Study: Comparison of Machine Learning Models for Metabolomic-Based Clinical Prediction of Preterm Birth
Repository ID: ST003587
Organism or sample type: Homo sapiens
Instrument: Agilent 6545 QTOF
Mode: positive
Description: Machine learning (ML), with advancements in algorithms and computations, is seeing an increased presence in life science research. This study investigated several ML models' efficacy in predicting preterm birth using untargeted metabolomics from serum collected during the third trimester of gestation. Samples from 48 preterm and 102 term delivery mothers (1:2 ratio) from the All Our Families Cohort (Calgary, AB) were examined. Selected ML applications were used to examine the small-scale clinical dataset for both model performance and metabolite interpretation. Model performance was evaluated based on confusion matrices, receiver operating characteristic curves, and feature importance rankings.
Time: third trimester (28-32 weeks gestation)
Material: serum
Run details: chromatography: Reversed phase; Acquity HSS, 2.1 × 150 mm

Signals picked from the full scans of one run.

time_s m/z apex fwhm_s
624 294.139 9.2e2 5
624 587.270 9.0e2 4
625 513.340 5.2e3 3
625 285.152 4.4e3 4
625 575.315 3.1e3 3
625 606.305 1.3e3 6
625 281.657 1.0e3 5
625 489.338 6.1e3 4
625 550.314 1.2e3 4
625 545.826 1.1e3 3
625 514.375 1.0e3 13
626 781.527 5.3e3 10
626 289.640 4.0e3 6
626 612.322 3.0e3 4
626 517.354 2.8e3 14
626 290.638 1.9e3 6
626 288.640 1.5e3 5
626 104.106 4.1e3 5
626 484.383 2.9e3 4
626 634.427 1.7e3 14
626 629.313 1.6e3 5
626 508.337 1.5e3 16
626 482.359 3.8e3 6
626 502.325 1.4e3 4
626 490.341 1.4e3 4
626 291.192 1.2e3 4
626 247.226 1.1e3 4
627 290.142 1.5e3 6
627 636.404 3.2e3 15
627 480.343 2.8e3 5
627 776.571 1.7e3 9
627 263.197 8.8e2 14
627 140.068 3.3e3 7
627 440.356 2.3e3 4
627 396.330 1.8e3 4
627 291.252 1.4e3 4
627 623.299 1.4e3 8
628 516.853 5.5e3 13
628 451.228 2.8e3 4
628 308.278 1.8e3 4
628 533.148 8.6e2 4
628 636.906 2.3e3 13
628 317.208 1.0e3 5
628 633.926 2.4e3 14
628 352.304 1.8e3 4
628 335.278 9.8e2 4
628 399.779 9.3e2 14
629 402.258 3.8e3 15
629 520.334 1.7e3 16
629 505.348 1.0e3 8
629 545.377 1.1e3 3
629 418.739 1.0e3 3
630 353.228 9.6e2 4
630 504.346 3.1e3 7
630 277.179 2.8e3 4
630 199.093 2.0e3 4
630 497.242 1.5e3 3
630 258.110 1.0e3 4
630 298.346 8.8e2 52
630 331.223 3.6e3 7
630 249.124 3.6e3 4
630 203.106 3.0e3 4
630 503.257 2.3e3 3
630 441.283 1.4e3 4
630 175.111 9.6e2 4
630 178.580 9.4e2 4
630 367.147 9.2e2 5
630 575.332 3.9e3 3
630 259.063 1.1e3 4
630 300.089 9.6e2 4
631 315.135 5.2e3 5
631 57.069 1.3e3 4
631 486.326 1.3e3 13
631 669.417 1.3e3 3
631 494.840 6.2e3 12
631 612.415 1.9e3 14
631 492.362 8.8e2 12
631 509.981 8.8e2 11
632 379.207 1.1e3 5
632 614.391 4.9e3 13
632 620.435 9.5e2 3
632 495.843 9.0e2 13
633 611.913 3.2e3 14
633 625.392 1.8e3 4
633 495.341 3.6e3 11
633 547.379 2.8e3 9
633 380.244 1.3e3 9
634 495.307 1.1e3 13
634 572.369 9.7e2 6
634 581.366 2.3e3 4
634 283.223 2.0e3 4
634 732.544 1.6e3 11
634 321.239 1.1e3 5
634 576.408 1.3e3 3
635 510.353 8.4e2 8
635 737.500 6.4e3 10
635 91.007 1.2e3 113
636 84.959 1.4e3 49
636 532.382 1.3e3 4
636 537.338 2.7e3 4
636 124.964 1.1e3 134
637 341.207 8.4e2 11
637 69.994 4.8e3 114
637 493.312 3.5e3 4
637 473.328 2.9e3 12
637 365.134 2.3e3 8
638 475.806 4.4e3 12
638 480.630 1.1e3 14
638 709.451 1.1e3 14
638 470.349 9.1e2 11
638 706.973 8.6e2 15
638 361.234 4.4e3 3
638 405.259 3.4e3 3
638 592.378 5.8e3 13
638 449.285 3.2e3 4
638 317.207 1.4e3 5
638 399.197 1.4e3 4
639 472.827 5.8e3 12
639 589.900 4.0e3 12
639 335.181 1.5e3 4
639 236.164 6.2e3 4
639 262.143 1.4e3 3
639 927.620 1.1e3 11
639 277.179 3.6e3 4
639 464.312 2.7e3 6
639 178.580 2.2e3 4
640 399.249 5.5e3 3
640 199.093 1.1e3 5
640 590.903 9.0e2 14
641 593.381 1.3e3 14
641 473.830 8.8e2 12
641 101.950 9.6e2 46
642 568.890 1.0e3 13
642 465.281 1.1e3 4
642 465.955 9.9e2 11
642 684.960 1.2e3 14
642 559.372 8.4e2 10
643 567.887 4.3e3 13
643 694.477 1.5e3 11
643 311.197 1.1e3 8
643 503.353 1.0e3 8
644 687.438 1.7e3 13
644 688.518 1.5e3 9
644 693.474 5.0e3 10
644 157.083 1.1e3 92
644 451.315 2.2e3 12
645 453.793 3.9e3 11
645 70.991 2.1e3 92
645 371.275 1.2e3 16
645 450.814 4.3e3 12
645 508.374 2.0e3 6
645 327.249 1.7e3 11
645 883.594 1.4e3 11
646 442.300 9.0e2 10
646 354.263 9.3e2 3
647 465.244 2.1e3 6
648 665.425 2.2e3 13
648 335.124 8.9e2 4
648 281.171 8.8e2 5
648 567.349 3.6e3 5
649 546.877 9.9e2 12
650 662.947 1.8e3 13
650 543.396 8.8e2 13
650 545.874 4.9e3 13
650 665.926 1.6e3 11
650 537.360 9.8e2 12
651 295.166 1.5e3 4
651 644.492 8.7e2 10
652 409.197 2.6e3 3
652 140.951 1.5e3 67
652 514.653 8.7e2 10
653 431.278 4.8e3 12
653 428.801 2.5e3 12
653 379.187 4.8e3 3
654 438.286 9.8e2 9
654 649.448 2.9e3 9
654 643.412 2.9e3 14
654 345.238 1.4e3 5
654 840.571 9.4e2 11
654 611.374 1.1e3 8
655 354.263 1.8e3 3
655 269.247 1.6e3 4
655 326.231 1.5e3 3
655 518.366 9.3e2 3
655 839.568 2.0e3 10
655 490.336 1.9e3 3
655 309.205 1.7e3 3
655 695.396 2.2e3 3
655 517.273 9.4e2 2
656 465.244 4.3e3 4
656 339.156 2.9e3 4
656 834.612 8.9e2 10
656 640.934 2.2e3 13
656 539.317 8.5e2 3
656 643.913 1.9e3 13
656 315.228 9.8e2 9
656 521.383 8.9e2 10
657 579.291 4.9e3 3
657 527.341 1.3e3 15
657 515.346 9.7e2 13
657 523.861 5.0e3 12
657 324.216 2.7e3 4
657 409.197 2.1e3 5
658 622.402 1.0e3 13
658 526.339 6.5e3 13
658 524.362 2.8e3 12
659 411.092 1.2e3 4
659 618.921 2.6e3 12
659 393.223 8.4e2 5
660 619.422 1.6e3 12
661 621.399 3.4e3 12
662 379.187 5.5e3 5
662 354.262 1.3e3 4
663 309.205 1.4e3 4
663 504.326 6.2e3 12
663 409.265 2.8e3 12
663 353.207 1.7e3 3
663 547.377 1.1e3 4
663 796.545 9.5e2 11
663 406.788 8.7e2 10
664 349.176 6.1e3 4
664 501.848 4.4e3 13
665 795.542 2.3e3 10
665 503.353 1.5e3 5
665 605.421 1.3e3 9
665 201.975 1.0e3 87
665 505.329 9.9e2 12
665 504.827 3.6e3 12
665 319.223 1.4e3 18
665 331.223 3.5e3 5
665 502.349 2.2e3 14
665 597.409 1.7e3 14
666 459.327 2.6e3 4
666 600.389 8.6e2 13
666 599.386 3.6e3 14
667 283.223 5.9e3 4
667 415.302 4.2e3 4
668 596.908 2.7e3 13
668 371.275 5.5e3 4
668 186.583 1.9e3 4
668 691.967 9.6e2 14
669 465.244 1.0e3 3
670 581.364 3.1e3 7
670 694.445 9.4e2 13
672 479.834 3.4e3 12
672 483.316 8.6e2 11
673 361.176 1.5e3 6
673 482.313 5.2e3 11
673 751.515 2.2e3 9
673 577.874 2.2e3 12
674 574.895 2.9e3 13
674 482.814 2.2e3 11
674 480.336 1.8e3 13
675 577.372 3.8e3 13
676 672.432 1.3e3 13
677 669.955 1.4e3 12
677 349.176 1.1e3 4
678 391.186 8.9e2 4
678 672.934 1.0e3 13
679 479.260 2.3e3 6
679 439.187 1.4e3 4
679 753.437 8.9e2 3
680 509.307 3.9e3 7
681 460.299 3.0e3 12
681 552.882 2.8e3 13
681 375.249 1.2e3 5
681 555.360 3.5e3 13
681 361.176 1.4e3 8
681 321.238 1.4e3 5
681 331.223 1.2e3 5
682 409.255 9.1e2 6
682 524.369 2.0e3 7
683 555.861 2.1e3 13
683 457.821 2.3e3 12
683 647.942 1.4e3 13
683 650.921 1.1e3 13
684 707.489 1.1e3 10
684 650.420 1.7e3 12
685 271.166 1.2e3 4
687 315.228 1.1e3 9
687 182.961 1.0e3 99
687 327.228 4.6e3 4
687 600.466 8.5e2 6
688 502.336 8.4e2 5
688 474.304 1.0e3 4
689 723.427 3.1e3 3
689 605.421 9.7e2 6
689 561.395 1.3e3 6
689 530.868 2.4e3 13
690 628.406 1.5e3 15
690 556.440 9.1e2 6
690 625.929 1.5e3 14
690 303.230 2.1e3 4
691 517.369 1.3e3 6
692 325.213 4.1e3 5
692 533.346 2.9e3 14
692 435.808 9.7e2 13
692 743.395 9.6e2 3
692 512.414 9.5e2 6
693 233.189 1.8e3 4
693 438.286 1.7e3 14
694 473.343 1.4e3 6
694 429.317 1.4e3 6
695 512.502 3.5e3 6
695 385.291 9.0e2 6
696 341.265 9.2e2 6
697 606.394 1.8e3 12
697 511.333 2.5e3 12
697 603.916 1.6e3 14
697 509.357 1.1e3 13
698 606.895 1.1e3 13
698 604.417 1.0e3 12
698 508.855 1.9e3 12
699 331.223 1.0e3 5
701 511.835 1.4e3 11
703 549.338 8.9e2 3
704 487.341 1.1e3 16
704 584.882 1.0e3 12
705 103.955 4.3e3 116
705 582.404 9.5e2 13
706 341.265 2.0e3 4
706 315.228 3.1e3 4
706 297.239 2.5e3 4
706 385.291 1.3e3 4
706 489.320 1.8e3 12
706 584.380 1.7e3 13
706 332.278 9.0e2 6
707 199.169 2.1e3 4
708 111.116 1.6e3 3
708 486.843 1.5e3 11
708 581.902 1.4e3 13
709 105.953 1.7e3 107
710 781.468 1.5e3 3
710 465.353 8.4e2 4
710 359.150 9.6e2 3
714 466.533 2.7e3 7
715 562.367 1.3e3 12
715 472.304 1.1e3 3
715 560.394 8.5e2 17
715 449.227 9.9e2 3
715 609.395 1.4e3 3
716 335.150 2.8e3 4
716 559.889 1.2e3 11
716 709.411 1.3e3 3
716 279.231 8.5e2 6
717 473.286 1.8e3 4
719 540.533 4.6e3 5
719 421.254 1.7e3 5
720 311.254 2.9e3 8
720 355.280 1.9e3 7
721 614.481 8.6e2 7
722 751.458 2.5e3 3
722 489.353 4.5e3 3
722 509.380 3.4e3 3
722 511.335 1.4e3 3
722 223.987 1.2e3 104
722 415.304 3.4e3 3
722 531.365 1.9e3 3
722 609.395 8.5e2 3
723 432.330 5.7e3 3
723 527.255 2.1e3 3
723 533.379 1.9e3 5
723 90.976 1.6e3 4
723 397.293 1.5e3 3
723 475.301 1.4e3 4
723 463.337 1.4e3 4
723 491.368 1.3e3 4
723 257.174 1.3e3 3
723 485.318 1.0e3 5
723 460.362 4.5e3 4
723 487.338 1.7e3 4
723 140.068 1.7e3 8
723 461.322 1.2e3 5
723 421.109 9.2e2 3
723 570.456 8.8e2 7
723 226.951 2.5e3 4
723 326.161 1.2e3 5
723 513.352 1.0e3 5
723 557.378 1.0e3 4
723 535.396 9.3e2 5
724 575.410 1.2e3 6
724 537.338 3.0e3 4
724 795.485 2.7e3 4
724 485.110 3.0e3 3
724 475.337 1.4e3 6
724 507.363 1.3e3 5
724 463.128 9.0e2 3
725 526.429 1.1e3 7
725 531.379 1.6e3 5
726 502.336 1.8e3 4
727 530.367 2.1e3 4
727 537.876 9.8e2 13
727 540.354 8.7e2 13
727 487.357 1.5e3 6
728 443.332 1.7e3 7
729 399.306 1.1e3 8
731 118.122 1.5e3 152
732 124.087 2.2e3 53
732 723.428 9.8e2 4
733 373.210 5.6e3 5
